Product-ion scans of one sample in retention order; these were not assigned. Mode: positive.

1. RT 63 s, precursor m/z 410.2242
[206.1376 = 1.000, 188.0622 = 0.290, 262.0838 = 0.272, 250.0966 = 0.258, 228.1250 = 0.241, 248.1020 = 0.188, 225.1120 = 0.186, 207.1427 = 0.162, 189.0925 = 0.159, 328.6915 = 0.159, 205.9610 = 0.154, 183.1034 = 0.151, 327.6871 = 0.151, 142.0364 = 0.148, 170.1165 = 0.148, 205.0993 = 0.145, 229.1220 = 0.145, 304.0580 = 0.142, 207.1065 = 0.139, 188.1344 = 0.136, 251.0954 = 0.133, 203.0664 = 0.128]

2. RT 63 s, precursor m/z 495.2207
[449.2165 = 1.000, 244.0833 = 0.754, 262.0972 = 0.688, 290.0924 = 0.678, 228.1140 = 0.482, 286.0778 = 0.347, 177.0941 = 0.307, 450.2090 = 0.307, 187.0346 = 0.281, 263.0972 = 0.281, 279.1389 = 0.281, 287.0818 = 0.281, 377.0321 = 0.281, 272.0849 = 0.266, 306.0672 = 0.266, 337.1086 = 0.261, 160.0327 = 0.256, 264.0916 = 0.256, 352.1173 = 0.256, 338.1032 = 0.251, 342.1001 = 0.251, 280.1040 = 0.246]

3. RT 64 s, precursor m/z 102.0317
[79.0154 = 1.000, 97.0285 = 0.564, 88.0220 = 0.407, 91.0233 = 0.258, 87.8660 = 0.242, 84.9577 = 0.230, 86.9190 = 0.129, 99.9426 = 0.069]

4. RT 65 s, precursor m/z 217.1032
[217.1040 = 1.000, 198.0984 = 0.134, 177.0674 = 0.088, 97.9923 = 0.084, 191.1202 = 0.082, 162.0074 = 0.079, 109.1006 = 0.076, 142.0599 = 0.075, 110.0277 = 0.072, 123.0137 = 0.071, 129.9745 = 0.071, 201.1902 = 0.060, 203.9634 = 0.059, 200.9419 = 0.058, 190.9469 = 0.057, 110.9293 = 0.056, 132.9615 = 0.056, 199.1347 = 0.054, 199.1073 = 0.053, 215.0123 = 0.053, 139.0750 = 0.052, 194.0949 = 0.052]

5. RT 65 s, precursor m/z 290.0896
[290.0887 = 1.000, 262.0970 = 0.804, 225.1094 = 0.694, 272.0911 = 0.438, 142.0194 = 0.297, 217.0511 = 0.297, 280.1070 = 0.292, 195.0610 = 0.279, 232.0883 = 0.279, 243.0710 = 0.274, 287.0545 = 0.274, 132.0566 = 0.265, 160.0215 = 0.260, 263.0929 = 0.260, 169.0149 = 0.256, 196.0351 = 0.247, 251.0919 = 0.242, 114.0193 = 0.237, 135.0512 = 0.237, 216.1051 = 0.237, 261.0149 = 0.237, 229.1156 = 0.233]

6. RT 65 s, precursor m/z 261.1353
[197.1261 = 1.000, 190.1337 = 0.802, 141.0890 = 0.792, 188.9938 = 0.666, 243.1289 = 0.666, 238.0335 = 0.625, 233.0700 = 0.614, 132.1034 = 0.594, 243.1493 = 0.583, 244.0121 = 0.552, 226.1461 = 0.489, 188.9172 = 0.479, 192.9957 = 0.437, 133.1039 = 0.427, 243.1366 = 0.427, 184.1253 = 0.187, 132.9225 = 0.104]

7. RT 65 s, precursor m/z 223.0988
[120.0772 = 1.000, 188.1240 = 0.771, 102.0546 = 0.373, 223.0954 = 0.362, 86.8632 = 0.357, 172.0583 = 0.352, 214.0649 = 0.301, 96.0847 = 0.296, 170.1111 = 0.286, 200.0683 = 0.286, 187.0230 = 0.271, 163.9256 = 0.265, 205.0962 = 0.255, 136.0568 = 0.250, 131.0841 = 0.245, 207.1392 = 0.245, 124.0135 = 0.235, 97.9686 = 0.214, 132.0337 = 0.209, 199.0168 = 0.199, 175.0236 = 0.194, 184.0038 = 0.189]

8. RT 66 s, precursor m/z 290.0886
[290.0904 = 1.000, 225.1106 = 0.603, 214.0725 = 0.544, 244.0828 = 0.487, 160.0250 = 0.393, 233.0229 = 0.312, 213.0151 = 0.308, 139.0070 = 0.295, 139.0422 = 0.290, 179.0593 = 0.281, 142.0156 = 0.277, 204.1255 = 0.263, 271.1564 = 0.263, 275.1137 = 0.263, 121.0307 = 0.254, 174.0849 = 0.254, 140.0014 = 0.241, 114.0449 = 0.237, 235.0945 = 0.237, 205.9951 = 0.232, 114.0236 = 0.228, 262.9736 = 0.228]

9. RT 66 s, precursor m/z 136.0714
[136.0707 = 1.000, 109.9881 = 0.222, 107.0441 = 0.160, 134.0378 = 0.160, 97.9884 = 0.126, 101.9823 = 0.058]

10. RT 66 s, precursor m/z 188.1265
[146.0572 = 1.000, 188.1273 = 0.642, 172.0636 = 0.387, 118.0613 = 0.349, 133.0534 = 0.325, 141.9248 = 0.316, 100.9938 = 0.307, 119.0692 = 0.283, 119.9737 = 0.283, 117.0678 = 0.278, 132.0521 = 0.278, 169.0900 = 0.278, 124.9706 = 0.274, 97.0979 = 0.264, 101.9622 = 0.264, 153.1000 = 0.264, 102.0567 = 0.260, 143.9545 = 0.260, 144.9807 = 0.260, 124.9862 = 0.255, 88.9269 = 0.250, 170.0547 = 0.241]

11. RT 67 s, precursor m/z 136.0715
[136.0710 = 1.000, 124.0423 = 0.157, 79.0171 = 0.083, 125.0418 = 0.047]

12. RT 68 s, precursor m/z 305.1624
[305.1590 = 1.000, 228.1206 = 0.745, 225.1092 = 0.667, 230.0446 = 0.533, 173.9904 = 0.444, 181.0481 = 0.395, 236.9877 = 0.367, 280.1038 = 0.339, 145.0574 = 0.322, 245.0049 = 0.322, 202.0692 = 0.317, 244.0806 = 0.317, 132.1011 = 0.311, 144.0643 = 0.311, 283.1866 = 0.311, 128.9781 = 0.306, 219.1232 = 0.306, 159.0973 = 0.300, 188.1288 = 0.289, 226.1102 = 0.289, 239.0880 = 0.289, 217.1011 = 0.278]

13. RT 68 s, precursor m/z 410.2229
[206.1379 = 1.000, 228.1215 = 0.411, 188.1304 = 0.312, 171.1251 = 0.244, 244.0993 = 0.226, 288.9460 = 0.202, 262.0932 = 0.199, 276.0979 = 0.199, 251.1330 = 0.196, 250.1437 = 0.188, 263.1479 = 0.185, 189.0732 = 0.176, 217.1275 = 0.173, 224.1036 = 0.167, 207.0647 = 0.164, 214.0562 = 0.164, 208.1459 = 0.161, 317.1967 = 0.158, 219.0997 = 0.155, 143.1032 = 0.152, 280.0472 = 0.152, 136.0731 = 0.149]

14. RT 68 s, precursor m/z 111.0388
[88.0269 = 1.000, 79.9931 = 0.795, 109.0449 = 0.795, 97.0283 = 0.747, 86.9968 = 0.650, 79.0171 = 0.639, 111.0363 = 0.313]

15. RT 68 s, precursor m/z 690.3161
[485.1946 = 1.000, 244.0830 = 0.958, 449.2103 = 0.736, 374.1486 = 0.646, 233.0883 = 0.599, 333.9876 = 0.419, 302.0414 = 0.401, 453.2043 = 0.377, 207.1421 = 0.359, 369.1399 = 0.353, 273.0822 = 0.341, 283.0493 = 0.341, 353.9957 = 0.311, 533.0298 = 0.311, 576.5421 = 0.311, 186.0776 = 0.299, 671.2169 = 0.293, 290.0872 = 0.275, 387.2285 = 0.275, 319.1350 = 0.270, 433.2488 = 0.270, 548.0165 = 0.270]

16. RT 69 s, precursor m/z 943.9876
[547.9418 = 1.000, 653.0167 = 0.894, 811.0926 = 0.863, 692.4397 = 0.788, 418.9322 = 0.712, 228.1158 = 0.697, 484.0346 = 0.697, 731.9731 = 0.697, 656.7499 = 0.667, 841.9136 = 0.667, 562.1863 = 0.621, 647.1153 = 0.621, 705.0023 = 0.591, 709.6495 = 0.576, 804.1246 = 0.515, 935.7966 = 0.515, 455.4525 = 0.470, 784.1420 = 0.454, 614.8674 = 0.424, 852.8051 = 0.409, 882.0178 = 0.363, 783.5959 = 0.318]

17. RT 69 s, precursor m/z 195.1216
[136.0732 = 1.000, 143.0794 = 0.620, 185.0203 = 0.540, 162.0453 = 0.496, 137.0709 = 0.469, 125.9693 = 0.460, 141.9342 = 0.451, 177.1151 = 0.451, 101.0058 = 0.425, 154.0421 = 0.425, 176.9668 = 0.425, 124.9639 = 0.416, 191.0266 = 0.407, 177.9478 = 0.398, 150.0665 = 0.372, 159.0621 = 0.336, 181.0381 = 0.336, 126.8375 = 0.327, 135.0512 = 0.319, 135.0789 = 0.319, 195.1233 = 0.221, 129.9858 = 0.168]

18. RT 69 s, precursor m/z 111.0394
[79.0196 = 1.000, 88.0003 = 0.755, 109.0134 = 0.734, 99.0105 = 0.713, 91.0239 = 0.691, 88.0208 = 0.660, 106.0129 = 0.660, 90.0018 = 0.627, 100.0360 = 0.511, 99.0788 = 0.500, 94.0723 = 0.458, 91.1249 = 0.192, 111.0383 = 0.138]

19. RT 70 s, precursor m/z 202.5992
[109.0986 = 1.000, 135.9941 = 0.974, 100.0420 = 0.947, 188.1138 = 0.829, 183.0628 = 0.803, 171.1016 = 0.737, 146.0081 = 0.724, 140.9945 = 0.710, 167.0131 = 0.710, 166.0602 = 0.645, 114.0916 = 0.605, 160.9856 = 0.592, 101.0558 = 0.566, 167.0645 = 0.368, 170.0592 = 0.355, 147.9601 = 0.224]

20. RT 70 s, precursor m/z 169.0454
[169.0436 = 1.000, 126.9944 = 0.304, 145.0501 = 0.304, 88.1048 = 0.287, 138.0331 = 0.270, 159.0420 = 0.265, 146.0222 = 0.257, 152.0478 = 0.239, 120.9825 = 0.235, 150.0445 = 0.235, 109.0611 = 0.230, 88.9531 = 0.226, 101.0238 = 0.222, 149.0734 = 0.222, 126.0586 = 0.213, 125.0618 = 0.209, 148.0303 = 0.209, 124.0733 = 0.200, 142.9842 = 0.183, 129.0594 = 0.178, 150.9919 = 0.170, 124.9483 = 0.135]

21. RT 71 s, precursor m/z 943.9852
[638.9296 = 1.000, 483.1287 = 0.970, 783.9416 = 0.940, 261.0085 = 0.850, 498.7874 = 0.850, 614.9761 = 0.850, 440.4575 = 0.806, 330.0818 = 0.791, 783.5460 = 0.791, 281.1306 = 0.761, 778.6734 = 0.761, 647.1104 = 0.746, 726.7703 = 0.731, 376.4021 = 0.716, 719.3317 = 0.701, 717.4114 = 0.686, 724.7865 = 0.627, 659.8087 = 0.612, 831.0062 = 0.597, 228.1154 = 0.582, 941.0278 = 0.582, 767.1041 = 0.567]

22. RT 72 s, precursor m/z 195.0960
[136.0723 = 1.000, 171.0626 = 0.422, 165.0487 = 0.358, 109.0965 = 0.353, 125.0596 = 0.353, 190.9882 = 0.335, 135.0582 = 0.330, 88.9494 = 0.306, 124.0445 = 0.306, 150.9919 = 0.306, 86.0933 = 0.289, 110.0027 = 0.289, 177.0525 = 0.289, 183.1356 = 0.289, 192.9653 = 0.277, 109.9526 = 0.272, 112.1105 = 0.214, 179.1072 = 0.162]

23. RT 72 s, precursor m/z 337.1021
[223.0898 = 1.000, 291.1050 = 0.832, 305.0059 = 0.682, 311.1855 = 0.682, 335.2090 = 0.664, 200.1274 = 0.570, 159.0672 = 0.551, 193.9370 = 0.551, 180.8052 = 0.524, 214.0679 = 0.495, 275.0802 = 0.477, 319.1208 = 0.467, 141.9603 = 0.458, 169.0460 = 0.458, 264.0720 = 0.458, 223.1364 = 0.430, 141.0914 = 0.421, 180.8935 = 0.421, 225.1386 = 0.421, 311.0381 = 0.421, 183.1001 = 0.411, 205.0763 = 0.411]

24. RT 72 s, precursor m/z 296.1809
[183.0979 = 1.000, 125.1375 = 0.496, 257.2391 = 0.480, 152.0601 = 0.472, 135.0026 = 0.456, 181.0917 = 0.456, 262.1705 = 0.448, 83.0442 = 0.440, 239.2363 = 0.440, 191.0267 = 0.432, 228.9562 = 0.416, 239.2757 = 0.416, 212.0334 = 0.400, 284.9711 = 0.384, 225.0580 = 0.376, 135.1252 = 0.368, 221.0365 = 0.360, 260.0095 = 0.352, 110.0319 = 0.344, 259.7368 = 0.344, 278.1254 = 0.336, 114.0937 = 0.328]

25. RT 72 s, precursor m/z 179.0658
[130.0477 = 1.000, 127.0550 = 0.886, 165.0385 = 0.835, 160.1030 = 0.810, 171.0912 = 0.810, 171.0261 = 0.772, 150.0177 = 0.747, 138.0770 = 0.722, 147.0441 = 0.722, 134.0147 = 0.696, 179.0697 = 0.684, 161.0670 = 0.633, 152.9916 = 0.570, 133.0304 = 0.557, 152.1043 = 0.557, 137.0755 = 0.544, 151.0115 = 0.494, 132.9799 = 0.468, 142.1596 = 0.380]

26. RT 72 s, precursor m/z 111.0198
[99.0122 = 1.000, 88.0199 = 0.938, 107.0132 = 0.574, 109.0466 = 0.550, 87.0005 = 0.542, 79.0135 = 0.481, 84.9907 = 0.442, 93.0251 = 0.419, 106.0314 = 0.403, 108.0162 = 0.140, 106.1051 = 0.085]

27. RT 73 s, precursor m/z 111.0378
[88.0216 = 1.000, 99.0134 = 0.676, 97.0299 = 0.640, 101.0139 = 0.604, 109.0384 = 0.567, 79.0165 = 0.549, 88.0003 = 0.522, 106.0299 = 0.496, 100.0361 = 0.487, 102.0306 = 0.459, 97.9805 = 0.117, 77.9979 = 0.108]

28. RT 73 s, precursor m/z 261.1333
[261.1360 = 1.000, 132.0979 = 0.482, 86.0989 = 0.360, 239.1311 = 0.355, 248.0580 = 0.340, 161.0185 = 0.330, 259.0702 = 0.330, 199.1124 = 0.320, 207.0133 = 0.320, 181.0436 = 0.310, 239.0050 = 0.294, 219.9254 = 0.284, 221.0603 = 0.284, 213.1255 = 0.274, 219.0586 = 0.269, 243.0371 = 0.269, 209.1464 = 0.264, 185.0448 = 0.244, 245.0892 = 0.234, 221.0277 = 0.228, 224.0560 = 0.228, 151.0759 = 0.218]

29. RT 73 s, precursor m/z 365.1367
[365.1372 = 1.000, 137.0383 = 0.578, 183.1033 = 0.489, 301.0047 = 0.474, 260.0545 = 0.459, 144.0787 = 0.444, 207.0620 = 0.444, 294.9651 = 0.422, 156.0818 = 0.415, 281.1708 = 0.415, 358.2209 = 0.400, 188.0715 = 0.385, 363.1762 = 0.355, 181.0730 = 0.348, 159.0823 = 0.333, 340.1151 = 0.333, 301.0945 = 0.319, 215.0562 = 0.304, 228.1259 = 0.304, 203.0096 = 0.296, 342.1736 = 0.296, 239.1410 = 0.289]

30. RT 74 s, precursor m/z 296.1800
[183.0992 = 1.000, 184.1006 = 0.391, 140.0014 = 0.207, 178.0833 = 0.201, 162.0759 = 0.186, 278.1255 = 0.183, 239.1342 = 0.180, 222.9314 = 0.177, 230.9935 = 0.177, 201.1085 = 0.172, 228.1259 = 0.169, 257.2502 = 0.169, 281.1208 = 0.145, 210.9889 = 0.139, 183.1410 = 0.136, 190.9305 = 0.136, 206.1380 = 0.133, 182.0841 = 0.130, 261.0376 = 0.127, 275.0143 = 0.118, 165.0846 = 0.115, 258.0557 = 0.109]

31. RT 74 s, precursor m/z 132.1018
[113.9620 = 1.000, 85.0641 = 0.605, 124.0201 = 0.563, 100.0201 = 0.555, 109.0175 = 0.529, 115.0941 = 0.521, 86.0939 = 0.479, 112.0241 = 0.445, 116.0651 = 0.395, 95.0418 = 0.386, 118.0453 = 0.336, 114.0980 = 0.269, 113.0608 = 0.235, 114.0257 = 0.210]

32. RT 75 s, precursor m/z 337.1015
[337.1062 = 1.000, 188.0674 = 0.526, 308.1490 = 0.514, 194.0256 = 0.417, 85.1008 = 0.383, 205.0962 = 0.366, 206.1036 = 0.343, 279.0455 = 0.343, 211.0935 = 0.332, 335.2545 = 0.326, 141.0914 = 0.320, 335.1848 = 0.320, 183.0951 = 0.314, 223.0947 = 0.303, 252.1274 = 0.280, 265.1403 = 0.280, 156.0792 = 0.269, 182.9820 = 0.263, 228.9862 = 0.263, 335.0686 = 0.263, 291.0778 = 0.257, 279.1519 = 0.251]

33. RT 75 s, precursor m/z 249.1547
[136.0718 = 1.000, 154.0841 = 0.870, 123.1087 = 0.783, 216.0964 = 0.761, 166.9668 = 0.609, 191.0569 = 0.609, 180.9471 = 0.587, 232.0472 = 0.587, 213.1487 = 0.576, 185.0419 = 0.565, 108.0472 = 0.554, 183.0655 = 0.554, 172.0061 = 0.533, 161.1397 = 0.522, 153.0852 = 0.489, 207.0676 = 0.489, 208.0683 = 0.467, 221.0483 = 0.457, 169.1210 = 0.424, 231.0781 = 0.413, 167.0774 = 0.402, 189.0485 = 0.391]

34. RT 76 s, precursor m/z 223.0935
[223.0962 = 1.000, 181.0775 = 0.286, 120.0779 = 0.259, 180.9872 = 0.216, 177.1204 = 0.212, 201.1394 = 0.201, 207.0532 = 0.201, 187.0698 = 0.197, 130.0516 = 0.193, 166.0807 = 0.185, 113.9662 = 0.170, 141.0063 = 0.170, 183.1010 = 0.166, 205.1218 = 0.154, 157.9721 = 0.124, 188.1247 = 0.116, 139.9895 = 0.100, 159.9670 = 0.062, 185.8875 = 0.062, 159.9871 = 0.050]

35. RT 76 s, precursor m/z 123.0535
[123.0544 = 1.000, 97.0253 = 0.274, 113.0544 = 0.256, 94.0240 = 0.249, 102.0323 = 0.238, 82.0200 = 0.231, 91.0242 = 0.203, 105.0662 = 0.185, 111.0344 = 0.185, 88.0189 = 0.153, 82.0803 = 0.089, 97.0704 = 0.068, 79.0135 = 0.064, 109.0362 = 0.046]

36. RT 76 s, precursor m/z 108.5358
[83.0605 = 1.000, 87.0071 = 0.765, 98.0159 = 0.600, 98.9541 = 0.577]

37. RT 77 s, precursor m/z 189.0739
[146.0573 = 1.000, 118.0635 = 0.695, 189.0719 = 0.660, 117.0742 = 0.454, 84.9600 = 0.425, 121.9762 = 0.425, 142.0955 = 0.425, 146.0898 = 0.418, 171.0573 = 0.397, 125.9845 = 0.390, 103.9594 = 0.376, 143.1236 = 0.376, 167.1005 = 0.376, 110.1007 = 0.369, 144.0807 = 0.362, 173.1093 = 0.355, 131.9697 = 0.348, 153.0901 = 0.348, 170.0600 = 0.348, 183.0870 = 0.348, 147.0560 = 0.326, 109.0674 = 0.319]

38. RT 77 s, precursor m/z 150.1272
[150.1273 = 1.000, 133.1039 = 0.035, 110.0047 = 0.031, 119.0139 = 0.030, 134.1046 = 0.030, 146.0442 = 0.029, 132.0030 = 0.027, 133.0052 = 0.027, 148.0352 = 0.027, 109.0383 = 0.026, 135.1021 = 0.026, 128.0170 = 0.025, 130.9452 = 0.025, 133.9686 = 0.024, 132.0806 = 0.024, 97.9864 = 0.021, 111.0195 = 0.019, 130.8882 = 0.017]

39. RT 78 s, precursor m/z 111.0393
[88.0212 = 1.000, 88.0040 = 0.915, 97.0245 = 0.780, 99.0095 = 0.780, 100.0301 = 0.768, 82.9952 = 0.756, 83.0501 = 0.708, 107.9996 = 0.695, 92.0048 = 0.537, 87.0043 = 0.512, 100.8878 = 0.415, 98.9086 = 0.366, 108.0782 = 0.244, 99.0868 = 0.195, 101.1138 = 0.098]

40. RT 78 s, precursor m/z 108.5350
[96.0067 = 1.000, 86.0250 = 0.896, 92.9445 = 0.880, 87.0005 = 0.791, 97.9903 = 0.746, 105.0112 = 0.537]

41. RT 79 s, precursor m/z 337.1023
[337.1064 = 1.000, 275.7179 = 0.270, 206.1181 = 0.262, 261.1020 = 0.257, 249.1250 = 0.253, 265.0725 = 0.253, 241.9555 = 0.249, 303.0178 = 0.240, 185.1477 = 0.236, 313.1444 = 0.236, 292.9963 = 0.232, 251.0607 = 0.219, 141.0915 = 0.215, 225.1149 = 0.215, 183.0926 = 0.211, 252.1529 = 0.207, 317.0800 = 0.207, 223.0728 = 0.203, 277.1805 = 0.203, 316.1345 = 0.194, 114.0874 = 0.186, 263.0738 = 0.186]

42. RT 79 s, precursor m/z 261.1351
[261.1367 = 1.000, 240.1695 = 0.306, 242.9999 = 0.280, 258.0622 = 0.263, 84.0466 = 0.259, 109.0675 = 0.259, 183.1196 = 0.254, 143.1021 = 0.246, 120.0868 = 0.216, 169.0850 = 0.216, 132.0992 = 0.207, 193.0042 = 0.203, 239.0697 = 0.190, 123.0823 = 0.181, 198.1143 = 0.172, 135.0027 = 0.168, 155.0443 = 0.164, 197.1264 = 0.159, 225.1478 = 0.142, 186.0018 = 0.138, 195.0334 = 0.121, 148.0474 = 0.108]

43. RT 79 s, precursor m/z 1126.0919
[205.0952 = 1.000, 188.0686 = 0.575, 189.0829 = 0.344, 229.9180 = 0.283, 965.3480 = 0.263, 923.0078 = 0.259, 807.9564 = 0.251, 921.9985 = 0.251, 177.0464 = 0.239, 210.0800 = 0.239, 599.8840 = 0.239, 494.0875 = 0.223, 940.9675 = 0.215, 867.0637 = 0.206, 631.0315 = 0.202, 786.6750 = 0.202, 545.8387 = 0.190, 1019.9073 = 0.190, 406.9537 = 0.186, 228.1169 = 0.182, 885.9952 = 0.170, 1025.0621 = 0.162]

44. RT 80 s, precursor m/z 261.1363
[217.0689 = 1.000, 143.1080 = 0.855, 132.1054 = 0.804, 244.1211 = 0.641, 198.1143 = 0.615, 151.0727 = 0.607, 174.9865 = 0.556, 168.0513 = 0.538, 174.1270 = 0.538, 210.9751 = 0.538, 183.0968 = 0.530, 220.0907 = 0.530, 112.0726 = 0.504, 230.1382 = 0.496, 232.1595 = 0.479, 90.9787 = 0.470, 214.1436 = 0.462, 220.0671 = 0.453, 130.0517 = 0.436, 235.1103 = 0.419, 223.0502 = 0.410, 169.0202 = 0.385]

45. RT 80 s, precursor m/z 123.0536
[123.0564 = 1.000, 120.0257 = 0.363, 106.0006 = 0.283, 118.9900 = 0.271, 81.0128 = 0.254, 96.9254 = 0.250, 79.0136 = 0.238, 100.0241 = 0.229, 105.0683 = 0.167, 100.0878 = 0.092, 90.9730 = 0.088, 106.0396 = 0.062]

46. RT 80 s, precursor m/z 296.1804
[183.0972 = 1.000, 185.0989 = 0.371, 207.9536 = 0.268, 121.0329 = 0.239, 158.0748 = 0.239, 277.1108 = 0.193, 100.0281 = 0.182, 213.0325 = 0.179, 117.8357 = 0.171, 99.0769 = 0.168, 244.1459 = 0.168, 246.9965 = 0.168, 257.2442 = 0.164, 187.0182 = 0.161, 233.0975 = 0.161, 184.1035 = 0.157, 237.0643 = 0.157, 283.1666 = 0.157, 285.0620 = 0.157, 209.1118 = 0.154, 207.9765 = 0.150, 181.0944 = 0.146]

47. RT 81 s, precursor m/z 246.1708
[187.0944 = 1.000, 216.0789 = 0.642, 228.9713 = 0.633, 132.0772 = 0.605, 187.0291 = 0.605, 136.0778 = 0.578, 100.0341 = 0.569, 111.0761 = 0.569, 165.0130 = 0.569, 199.0633 = 0.569, 212.0953 = 0.569, 183.1006 = 0.514, 215.0679 = 0.514, 135.0489 = 0.486, 223.0056 = 0.486, 179.0593 = 0.477, 180.9739 = 0.477, 160.0577 = 0.468, 228.1559 = 0.459, 127.9787 = 0.449, 246.1710 = 0.440, 210.1491 = 0.431]

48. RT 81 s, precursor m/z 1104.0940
[183.0974 = 1.000, 847.4495 = 0.240, 442.3350 = 0.237, 877.6734 = 0.233, 181.0864 = 0.218, 183.1216 = 0.218, 1034.7186 = 0.214, 857.8694 = 0.210, 679.9437 = 0.198, 660.0031 = 0.195, 795.5527 = 0.179, 184.0956 = 0.176, 185.1043 = 0.176, 434.9406 = 0.149, 977.1631 = 0.145, 943.9914 = 0.137, 830.8803 = 0.130, 834.4811 = 0.130, 814.5258 = 0.126, 918.9304 = 0.126, 826.0741 = 0.118, 874.8043 = 0.118]

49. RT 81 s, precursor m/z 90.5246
[88.0225 = 1.000, 79.0155 = 0.651, 78.9605 = 0.224, 88.0021 = 0.183]

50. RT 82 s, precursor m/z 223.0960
[223.0955 = 1.000, 141.9575 = 0.292, 166.0864 = 0.289, 159.9684 = 0.217, 221.0808 = 0.208, 185.1178 = 0.201, 181.0890 = 0.195, 146.0706 = 0.173, 188.1220 = 0.173, 131.0431 = 0.167, 170.0151 = 0.167, 97.9647 = 0.164, 182.9798 = 0.160, 205.1019 = 0.160, 200.9560 = 0.157, 212.0315 = 0.157, 165.9961 = 0.151, 129.9790 = 0.145, 147.0802 = 0.145, 153.0532 = 0.145, 183.1059 = 0.145, 200.0711 = 0.145]

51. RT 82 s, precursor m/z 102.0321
[88.0212 = 1.000, 79.0162 = 0.578, 97.0275 = 0.299, 84.9558 = 0.258, 91.0166 = 0.137, 93.1076 = 0.084, 91.0793 = 0.065, 84.9980 = 0.063, 96.9215 = 0.060, 91.0451 = 0.053, 82.0406 = 0.051]

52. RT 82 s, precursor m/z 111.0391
[88.0221 = 1.000, 109.0196 = 0.562, 91.0033 = 0.453, 97.0073 = 0.453, 100.0062 = 0.453, 83.0493 = 0.445, 100.0340 = 0.445, 99.0096 = 0.438, 102.0273 = 0.423, 79.0188 = 0.409, 92.1098 = 0.219, 91.0337 = 0.212, 98.9600 = 0.161, 90.9350 = 0.124, 90.0131 = 0.095]

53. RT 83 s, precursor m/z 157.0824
[157.0850 = 1.000, 95.0845 = 0.391, 142.0528 = 0.251, 139.0691 = 0.226, 149.9958 = 0.226, 97.0628 = 0.206, 104.9072 = 0.181, 138.0232 = 0.181, 139.9872 = 0.173, 106.9926 = 0.148, 133.8834 = 0.148, 150.0689 = 0.115, 150.1323 = 0.099, 115.9571 = 0.070, 117.8832 = 0.045]

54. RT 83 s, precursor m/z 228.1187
[118.0845 = 1.000, 183.1100 = 0.899, 114.0888 = 0.648, 116.0686 = 0.380, 159.9771 = 0.380, 113.0587 = 0.375, 118.9422 = 0.363, 209.1513 = 0.352, 174.0219 = 0.335, 211.0473 = 0.335, 100.9918 = 0.324, 127.1044 = 0.324, 181.9497 = 0.324, 185.9967 = 0.319, 128.9554 = 0.307, 136.0708 = 0.307, 145.9552 = 0.307, 163.1519 = 0.307, 141.9909 = 0.302, 187.9965 = 0.302, 163.1824 = 0.291, 197.0228 = 0.285]

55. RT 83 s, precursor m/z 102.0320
[88.0211 = 1.000, 79.0163 = 0.444, 84.9606 = 0.311, 97.0261 = 0.249, 100.0326 = 0.189, 87.8827 = 0.156, 91.0263 = 0.134, 98.0553 = 0.119, 80.0163 = 0.109, 98.0238 = 0.068, 87.8957 = 0.047, 90.9312 = 0.047, 85.0017 = 0.035]

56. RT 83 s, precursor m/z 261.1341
[261.1335 = 1.000, 241.7974 = 0.468, 143.1151 = 0.447, 151.0604 = 0.426, 245.1139 = 0.397, 107.0832 = 0.390, 132.1029 = 0.383, 181.0970 = 0.376, 233.1247 = 0.376, 161.1270 = 0.362, 243.0338 = 0.362, 211.0097 = 0.354, 216.2076 = 0.354, 228.1077 = 0.354, 125.0907 = 0.347, 185.0040 = 0.347, 189.1279 = 0.347, 242.1752 = 0.340, 144.0834 = 0.305, 221.0305 = 0.305, 203.0262 = 0.298, 239.0017 = 0.298]

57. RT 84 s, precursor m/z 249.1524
[136.0706 = 1.000, 203.0294 = 0.403, 101.9601 = 0.279, 225.1297 = 0.258, 227.9435 = 0.253, 141.0181 = 0.249, 233.0731 = 0.249, 214.0038 = 0.236, 228.9682 = 0.232, 115.9657 = 0.223, 183.0844 = 0.210, 221.0430 = 0.197, 229.0676 = 0.197, 133.9663 = 0.189, 193.0980 = 0.189, 144.9782 = 0.185, 137.0616 = 0.180, 192.8796 = 0.180, 214.9248 = 0.180, 249.1553 = 0.180, 209.0800 = 0.176, 209.0139 = 0.172]

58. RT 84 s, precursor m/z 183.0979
[183.0980 = 1.000, 141.9575 = 0.113, 97.9673 = 0.074, 155.1045 = 0.050, 161.9673 = 0.046, 125.9839 = 0.040, 159.9684 = 0.040, 142.9691 = 0.031, 143.0485 = 0.031, 155.0392 = 0.031, 137.0942 = 0.030, 125.0663 = 0.030, 142.0576 = 0.030, 126.0565 = 0.029, 152.0479 = 0.028, 163.0406 = 0.028, 109.0280 = 0.027, 84.9559 = 0.027, 177.9763 = 0.027, 113.9642 = 0.026, 136.0720 = 0.025, 123.0795 = 0.024]

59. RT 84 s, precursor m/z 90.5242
[88.0208 = 1.000, 79.0169 = 0.832, 78.9977 = 0.254, 79.0631 = 0.060]

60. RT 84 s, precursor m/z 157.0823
[157.0811 = 1.000, 119.0508 = 0.125, 110.9734 = 0.118, 145.0814 = 0.111, 121.0264 = 0.104, 128.9804 = 0.082, 129.9836 = 0.082, 115.9615 = 0.067, 125.0173 = 0.056, 144.8585 = 0.040]

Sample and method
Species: Homo sapiens
MS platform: maXis
Time: 4 months after first collection (Time2)
Material: hand skin swab
Method: maXis Impact, ESI positive
Extract: ethanol-water (1:1)
Study: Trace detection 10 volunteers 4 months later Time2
